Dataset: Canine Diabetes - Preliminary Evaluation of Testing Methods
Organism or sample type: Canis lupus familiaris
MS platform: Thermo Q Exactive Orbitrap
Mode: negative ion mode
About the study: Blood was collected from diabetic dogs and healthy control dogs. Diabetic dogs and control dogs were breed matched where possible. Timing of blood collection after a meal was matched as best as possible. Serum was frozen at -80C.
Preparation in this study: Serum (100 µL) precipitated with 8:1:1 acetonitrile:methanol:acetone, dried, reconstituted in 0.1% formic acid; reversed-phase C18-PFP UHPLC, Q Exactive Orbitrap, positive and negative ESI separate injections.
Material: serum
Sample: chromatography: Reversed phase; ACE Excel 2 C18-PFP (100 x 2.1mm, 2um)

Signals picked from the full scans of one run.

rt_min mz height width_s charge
9.97 650.2583 8.3e4 2 1
9.98 582.2715 6.1e5 2 1
9.98 88.0036 1.2e5 6 -
9.98 644.2423 1.2e5 2 1
9.98 572.2427 9.1e4 3 1
9.98 205.0119 8.9e4 2 -
9.98 143.0494 1.9e5 6 -
9.98 288.0909 8.7e4 3 -
9.99 660.3421 1.4e5 2 1
9.99 495.2712 1.3e5 2 -
9.99 93.0341 1.0e5 3 -
9.99 158.8466 8.8e4 2 -
10.00 88.9876 5.7e5 4 -
10.00 817.3928 5.6e5 2 1
10.00 405.9916 4.3e5 2 -
10.00 164.8362 3.3e5 3 -
10.00 319.0955 8.0e4 2 -
10.00 349.1095 6.4e5 3 -
10.00 107.0361 3.0e5 2 -
10.00 407.9881 2.9e5 2 1
10.00 122.0361 2.1e5 4 -
10.00 108.0202 1.3e5 2 -
10.00 206.3546 1.2e5 2 -
10.00 651.1400 9.8e4 2 -
10.00 175.0622 9.8e4 1 -
10.00 148.0516 9.2e4 4 -
10.00 209.0534 8.8e4 2 -
10.00 280.6092 8.4e4 2 -
10.00 150.0673 7.9e4 1 -
10.00 157.0517 7.7e4 2 -
10.00 149.0469 7.4e4 1 -
10.00 326.1246 4.6e5 2 1
10.00 107.0495 4.2e5 2 -
10.00 145.0520 1.7e5 2 -
10.00 526.1164 1.6e5 2 1
10.00 110.0359 1.5e5 4 -
10.00 152.0466 9.2e4 4 -
10.00 364.1631 8.5e4 2 -
10.00 111.0200 8.4e4 61 -
10.00 279.6247 7.8e4 2 -
10.01 378.0951 3.0e5 2 1
10.01 193.0902 1.3e5 4 -
10.01 98.9955 8.0e4 1 -
10.01 155.0714 7.8e4 2 -
10.01 886.3349 2.3e5 2 1
10.01 880.3184 2.0e5 2 1
10.01 339.0813 9.7e4 3 -
10.01 400.0782 7.7e4 3 -
10.01 222.1131 2.2e5 2 -
10.01 164.0432 1.8e5 2 -
10.01 406.9946 1.1e5 2 -
10.02 228.1601 2.7e5 2 1
10.02 645.1972 2.2e5 2 1
10.02 426.0491 1.6e5 3 1
10.02 376.1068 1.3e5 3 -
10.02 350.1117 1.2e5 3 -
10.02 651.2156 1.0e5 2 1
10.02 82.9714 9.7e4 39 -
10.02 195.0696 8.6e4 3 -
10.02 365.0960 1.7e5 3 -
10.02 340.0746 1.6e5 3 1
10.02 239.0017 7.7e4 4 -
10.02 338.0777 5.0e5 3 -
10.02 416.0937 3.5e5 4 1
10.02 478.0640 1.6e5 4 -
10.03 173.1182 5.1e5 3 1
10.03 351.0182 3.0e5 3 1
10.03 239.0912 1.3e5 2 -
10.03 152.0716 1.1e5 2 -
10.04 319.1296 5.9e5 4 1
10.04 220.9677 1.7e5 5 1
10.04 125.0356 1.0e5 44 -
10.04 107.0250 8.8e4 57 -
10.04 211.0974 8.2e4 3 -
10.04 229.1443 1.1e5 2 1
10.04 152.9786 7.8e4 37 -
10.05 232.1011 2.7e5 2 1
10.05 498.2896 1.5e5 3 1
10.06 207.0695 1.0e5 5 -
10.06 347.2437 2.6e5 2 1
10.06 275.0054 1.7e5 5 1
10.07 405.1917 2.4e5 2 1
10.07 511.1718 8.2e4 2 1
10.08 395.1628 1.3e5 2 1
10.08 242.9433 5.2e5 83 -
10.08 164.9272 5.1e5 83 -
10.08 178.0509 2.0e5 2 -
10.09 357.1012 4.3e5 5 1
10.09 276.1272 1.1e5 4 1
10.10 261.9847 1.6e5 5 1
10.10 164.9570 9.5e4 83 -
10.10 158.9785 1.8e5 84 -
10.10 178.9489 1.0e5 83 -
10.11 270.9232 1.1e5 5 1
10.11 355.1399 7.7e4 2 1
10.12 342.9802 8.2e4 5 1
10.12 270.9812 7.8e4 5 -
10.12 166.9243 1.7e5 51 -
10.13 133.0653 2.4e5 5 -
10.13 146.9611 1.8e5 84 -
10.13 209.1184 1.5e5 2 1
10.13 281.0099 3.3e5 5 1
10.13 485.1776 1.4e5 2 1
10.13 232.9146 8.9e4 50 -
10.14 244.9069 2.2e5 6 1
10.14 309.1013 1.3e5 5 1
10.14 88.0036 1.1e5 29 -
10.14 113.0355 8.4e4 57 -
10.14 140.0467 8.3e4 36 -
10.14 143.0353 7.9e4 3 -
10.15 243.9137 8.7e4 5 -
10.18 163.1128 1.4e5 2 1
10.18 304.9139 1.1e5 50 -
10.18 231.1001 9.1e4 2 -
10.19 273.0880 1.1e5 2 1
10.21 239.0019 1.3e5 5 1
10.22 409.2230 1.2e5 2 1
10.24 104.9537 2.6e5 50 -
10.24 347.2436 1.8e5 2 1
10.24 92.9276 1.7e5 2 -
10.24 94.9247 1.1e5 2 -
10.24 272.1501 8.8e4 2 1
10.24 98.0245 8.9e4 42 -
10.24 275.0230 2.0e5 5 -
10.25 159.1026 4.3e5 4 1
10.25 310.9309 1.2e5 50 -
10.26 134.0361 1.1e5 51 -
10.27 187.0975 1.0e5 3 -
10.28 138.0197 3.3e5 3 1
10.28 498.2895 2.4e5 5 1
10.29 319.1298 1.6e5 2 1
10.29 213.1132 1.5e5 3 1
10.31 185.1183 8.2e4 2 1
10.32 484.1336 8.0e4 3 1
10.34 437.2157 4.7e5 2 1
10.34 405.2048 2.3e5 2 1
10.34 92.0066 2.3e5 49 -
10.34 225.1132 2.0e5 2 1
10.34 169.0865 1.4e5 2 1
10.34 142.0662 9.6e4 2 -
10.34 427.1866 8.6e4 2 1
10.34 499.1862 8.2e4 2 1
10.34 325.2019 9.0e4 2 1
10.35 209.0853 1.6e5 5 1
10.36 264.0334 3.2e5 5 1
10.39 375.1670 1.4e5 2 1
10.39 449.2756 1.3e5 2 1
10.42 211.0975 1.1e5 3 1
10.42 373.1687 1.0e5 4 1
10.43 229.0537 8.2e4 6 -
10.44 215.1287 6.0e5 2 1
10.44 136.0516 1.7e5 57 -
10.44 223.0975 1.0e5 2 1
10.45 248.1291 4.9e5 2 1
10.45 405.1767 1.7e5 2 1
10.47 449.2757 5.8e5 2 1
10.47 439.2468 1.9e5 2 1
10.48 273.0493 1.0e5 2 1
10.49 253.1080 4.4e5 2 1
10.51 301.0719 9.4e4 2 1
10.52 353.2332 2.4e5 2 1
10.52 329.2332 2.0e5 3 1
10.53 287.1400 4.8e5 2 1
10.54 88.0036 9.8e4 22 -
10.54 181.0870 4.3e5 3 1
10.55 254.9791 3.8e5 5 1
10.55 180.9730 3.6e5 83 -
10.55 310.1636 1.8e5 2 1
10.55 173.1182 1.4e5 2 1
10.56 168.0302 6.4e5 8 1
10.58 237.0226 9.3e4 6 1
10.59 449.2757 6.2e5 2 1
10.59 439.2468 1.9e5 2 1
10.60 337.0387 6.2e5 5 1
10.61 234.9836 1.3e5 5 1
10.62 227.1288 3.5e5 2 1
10.62 109.0406 3.2e5 58 -
10.62 120.0568 1.2e5 78 -
10.63 484.1337 1.3e5 2 1
10.64 187.0976 7.4e4 4 -
10.64 169.0870 1.2e5 3 1
10.65 236.1291 9.5e4 2 1
10.66 209.1182 9.9e4 4 1
10.66 129.9758 1.6e5 42 -
10.66 119.9470 1.3e5 42 -
10.67 170.9442 8.0e4 50 -
10.68 146.9661 1.1e5 41 -
10.68 322.0809 7.7e4 2 1
10.69 229.0538 7.7e4 5 -
10.70 293.1394 5.9e5 2 1
10.70 115.0400 1.8e5 2 1
10.71 375.1845 1.3e5 5 1
10.73 227.1289 1.3e5 3 1
10.75 225.1496 1.3e5 2 1
10.75 209.0853 8.1e4 5 1
10.76 437.2156 1.5e5 2 1
10.80 566.2769 1.5e5 3 1
10.81 556.3254 1.5e5 2 1
10.83 197.9631 9.4e4 43 -
10.84 169.0870 8.2e4 3 1
10.85 107.0442 1.0e5 58 -
10.86 118.0411 8.6e4 44 -
10.86 259.0641 8.3e4 4 -
10.87 92.0066 2.6e5 139 -
10.87 303.1348 8.3e4 2 1
10.88 276.1449 3.9e5 2 1
10.88 229.1444 3.3e5 2 -
10.88 157.0639 1.8e5 2 -
10.88 333.1453 1.2e5 2 -
10.88 551.2560 1.1e5 2 1
10.88 314.1838 8.8e4 3 1
10.88 366.1142 5.4e5 2 1
10.88 461.2870 4.3e5 1 1
10.88 326.1275 1.7e5 2 1
10.88 376.0696 1.6e5 2 1
10.88 84.0811 1.5e5 2 -
10.88 428.0848 1.4e5 2 -
10.88 328.1157 8.9e4 2 1
10.88 356.0126 8.8e4 2 -
10.88 545.2389 7.7e4 2 1
10.88 360.0976 5.7e5 3 1
10.88 315.1174 3.4e5 3 1
10.88 266.1164 1.7e5 2 -
10.89 157.0523 7.6e4 2 -
10.89 145.0519 2.3e5 1 1
10.89 131.0362 1.9e5 1 -
10.89 163.0625 1.7e5 41 -
10.89 130.0411 1.5e5 44 -
10.89 148.0517 1.3e5 19 -
10.89 124.0516 1.3e5 57 -
10.89 132.0568 9.2e4 2 -
10.89 149.0469 8.3e4 3 -
10.89 121.0520 8.3e4 57 -
10.89 133.0519 7.7e4 5 -
10.89 375.1844 3.7e5 10 1
10.90 170.9856 8.6e4 3 -
10.91 187.1339 1.7e5 3 1
10.91 251.0382 1.3e5 6 -
10.91 263.0017 1.2e5 4 1
10.93 309.1706 8.6e4 2 1
10.93 267.1236 5.1e5 2 1
10.93 293.0125 1.3e5 5 1
10.95 88.9877 2.8e5 1 -
10.95 92.0250 2.4e5 89 -
10.95 248.9603 1.8e5 83 -
10.95 365.2098 1.8e5 2 1
10.95 624.3129 9.7e4 2 1
10.95 397.2205 4.2e5 2 1
10.95 166.0873 2.7e5 2 1
10.97 197.9631 9.6e4 30 -
10.97 146.9386 4.8e5 85 -
10.99 229.1443 3.3e5 2 1
10.99 119.9470 1.4e5 31 -
11.01 129.9758 1.9e5 31 -
11.06 229.1443 1.7e5 2 1
11.07 425.1818 7.9e4 2 1
11.07 397.2205 4.1e5 2 1
11.07 365.2098 1.9e5 2 1
11.08 88.9877 2.4e5 5 -
11.08 449.2757 3.7e5 4 1
11.08 439.2468 1.3e5 4 1
11.10 93.0074 9.5e4 96 -
11.11 180.0795 8.9e4 4 -
11.12 179.0713 1.6e5 3 -
11.14 307.1299 4.5e5 2 1
11.14 190.0509 1.7e5 2 -
11.16 239.0596 2.0e5 3 -
11.18 214.0721 1.5e5 2 1
11.18 288.1452 3.3e5 2 1
11.18 298.9429 2.7e5 5 -
11.21 211.1339 9.0e4 2 1
11.21 237.0743 1.3e5 3 1
11.21 185.1182 1.2e5 8 -
11.21 125.0972 7.8e4 3 -
11.22 528.1445 9.6e4 7 1
11.23 243.1024 1.8e5 2 1
11.24 88.9877 1.8e5 6 -
11.28 227.1288 3.0e5 2 1
11.29 290.1973 1.4e5 15 1
11.30 288.1452 3.1e5 2 1
11.30 214.0721 2.1e5 2 1
11.30 171.0664 1.2e5 3 1
11.31 180.8996 1.3e5 83 -
11.31 187.1339 1.6e5 2 1
11.32 258.9156 8.8e4 32 -
11.33 188.9515 1.2e5 4 1
11.34 221.0818 1.3e5 3 1
11.39 135.9710 3.5e5 86 -
11.39 146.9660 1.3e5 30 -
11.40 245.1182 1.0e5 2 -
11.40 170.8709 1.0e5 78 -
11.41 400.0986 4.4e5 3 1
11.41 323.0854 1.2e5 3 -
11.41 221.0820 5.9e5 2 1
11.42 410.0536 1.7e5 3 1
11.42 360.1112 1.4e5 3 -
11.42 391.9932 1.3e5 2 -
11.42 324.0790 2.4e5 3 1
11.42 838.3527 1.9e5 2 1
11.42 619.2242 1.4e5 2 1
11.42 366.0494 9.9e4 3 -
11.42 364.0484 7.7e4 2 -
11.42 91.0547 5.4e5 2 1
11.42 394.0818 5.3e5 3 1
11.42 190.3235 3.0e5 2 -
11.42 349.1020 2.6e5 3 1
11.42 310.1294 2.5e5 2 1
11.42 362.1000 1.6e5 4 -
11.42 264.5707 1.6e5 2 -
11.42 462.0695 1.3e5 3 -
11.42 832.3333 9.6e4 1 1
11.43 613.2078 1.6e5 2 1
11.43 163.0629 1.5e5 1 -
11.43 263.6718 1.4e5 2 -
11.43 110.0357 1.1e5 1 -
11.43 389.9959 2.1e5 2 1
11.43 107.0361 2.0e5 1 -
11.43 93.0074 1.1e5 14 -
11.43 877.3608 8.6e4 1 -
11.43 189.7822 1.4e5 2 -
11.43 246.0748 9.4e4 92 -
11.44 315.1806 2.0e5 2 1
11.45 109.0407 1.8e5 24 -
11.45 363.0906 1.6e5 2 -
11.45 339.1117 4.5e5 3 1
11.45 433.0928 3.8e5 2 1
11.45 186.0561 3.3e5 2 1
11.45 349.1402 2.9e5 2 1
11.45 399.1222 1.7e5 2 -
11.45 401.1109 1.2e5 2 -
11.45 449.0651 1.1e5 2 1
11.46 361.0939 4.6e5 3 -
11.46 142.0660 3.8e5 2 1
11.46 122.0362 1.0e5 12 -
11.46 130.0656 8.4e4 2 -
11.46 439.1097 2.9e5 3 1
11.46 100.0036 1.2e5 10 -
11.46 388.1133 9.8e4 2 -
11.46 501.0804 9.1e4 2 -
11.48 213.0153 1.4e5 27 -
11.48 196.0250 9.4e4 64 -
11.49 166.9243 1.1e5 64 -
11.49 242.9433 3.8e5 72 -
11.50 248.9802 2.9e5 3 1
11.50 89.0241 1.8e5 43 -
11.50 88.9877 1.4e5 6 -
11.50 294.9855 1.2e5 3 1
11.50 243.1600 3.6e5 2 1
11.50 164.9272 3.2e5 66 -
11.50 119.9470 1.6e5 63 -
11.51 387.2864 9.8e4 3 1
11.52 277.1443 1.1e5 2 1
11.52 93.0074 9.5e4 7 -
11.52 136.0517 9.0e4 24 -
11.52 120.0567 8.6e4 50 -
11.53 92.0250 2.1e5 66 -
11.55 170.9442 8.5e4 79 -
11.55 331.2490 7.5e4 3 1
11.56 513.2452 8.5e4 2 1
11.57 201.1496 7.6e4 4 1
11.57 310.9309 9.1e4 67 -
11.61 93.0074 8.9e4 2 -
11.63 248.0903 8.3e4 2 1
11.64 397.2206 3.3e5 4 -
11.66 253.1445 1.8e5 2 1
11.66 365.2099 1.3e5 4 1
11.66 255.1601 9.2e4 5 -
11.68 195.9129 3.8e5 2 1
11.68 199.9070 1.1e5 3 -
11.69 88.9877 1.1e5 10 -
11.70 584.3568 2.2e5 4 1
11.70 331.2498 1.0e5 2 1
11.74 214.0873 1.2e5 2 1
11.74 102.9566 5.1e5 99 -
11.74 88.9877 1.2e5 4 -
11.78 311.1864 2.0e5 2 1
11.78 255.0662 1.6e5 2 1
11.78 193.0868 8.7e4 2 1
11.79 180.9730 3.6e5 99 -
11.81 325.2019 1.2e5 2 1
11.84 187.1339 1.5e5 10 -
11.86 207.1389 1.8e5 3 1
11.86 311.2227 8.7e4 2 1
11.87 201.9912 1.5e5 4 -
11.89 331.2491 1.2e5 2 1
11.90 307.1550 9.8e4 2 1
11.96 314.1609 1.9e5 2 1
11.96 240.0877 1.0e5 2 1
11.97 258.9156 8.3e4 98 -
11.97 112.9985 1.8e5 16 1
12.00 257.1758 1.3e5 2 1
12.01 309.1707 4.5e5 2 1
12.02 180.8996 1.0e5 100 -
12.03 104.9537 1.9e5 99 -
12.05 93.0075 9.4e4 18 -
12.05 214.0873 1.5e5 2 1
12.07 279.1600 7.4e4 2 1
12.09 236.1417 8.1e4 2 1
12.10 177.0920 9.1e4 2 1
12.11 361.1632 4.2e5 2 1
